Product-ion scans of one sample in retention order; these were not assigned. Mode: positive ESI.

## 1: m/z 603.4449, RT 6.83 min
+++ 40-100%	603.4442
++ 10-40%	599.8882, 600.3899
+ 0-10%	85.0991, 89.0606, 90.0616, 97.1018, 133.0843, 134.0899, 161.0928, 177.1118, 210.1174, 218.0929, 239.1497, 276.1566, 286.2214, 327.2027, 445.3662, 586.3586, 599.3895, 600.8915, 601.3410, 601.4319

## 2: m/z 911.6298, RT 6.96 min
+++ 40-100%	911.6282
+ 0-10%	89.0570, 133.0892, 907.5708, 907.6746, 908.6733, 909.6083

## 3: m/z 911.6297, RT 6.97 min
+++ 40-100%	911.6289
+ 0-10%	89.0599, 907.5886, 907.6791, 908.5970, 908.6821, 909.5995

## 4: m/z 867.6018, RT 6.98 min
+++ 40-100%	867.6008
+ 0-10%	863.5879, 863.6494, 864.6063, 864.6512, 865.5883

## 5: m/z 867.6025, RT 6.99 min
+++ 40-100%	867.6021
+ 0-10%	863.6586, 864.6448, 865.5860

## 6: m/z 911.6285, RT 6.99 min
+++ 40-100%	911.6279
+ 0-10%	133.0855, 907.5921, 907.6752, 908.6703, 909.5940

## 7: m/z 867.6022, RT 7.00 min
+++ 40-100%	867.6025
+ 0-10%	863.5593, 863.6522, 864.6547, 865.5883

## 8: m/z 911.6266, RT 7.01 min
+++ 40-100%	911.6278
+ 0-10%	133.0828, 177.1151, 907.6043, 907.6752, 908.5995, 908.6763, 909.6124, 909.6895

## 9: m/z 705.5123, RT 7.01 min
+++ 40-100%	705.5111
+ 0-10%	89.0592, 90.0605, 133.0882, 171.0639, 177.1134, 283.2596, 315.2956, 325.2843, 415.2653, 458.3763, 569.9860, 667.5752, 682.9466, 701.5757, 701.9544, 702.4329, 702.5322, 703.4511, 703.5038

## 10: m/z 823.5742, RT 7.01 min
+++ 40-100%	823.5752
+ 0-10%	89.0588, 819.5385, 819.6179, 820.6253, 821.5630

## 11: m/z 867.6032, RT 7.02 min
+++ 40-100%	867.6021
+ 0-10%	133.0854, 863.5642, 863.6492, 864.5771, 864.6472, 865.5930

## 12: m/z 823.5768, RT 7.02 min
+++ 40-100%	823.5758
+ 0-10%	819.5377, 819.6240, 820.5499, 821.5615
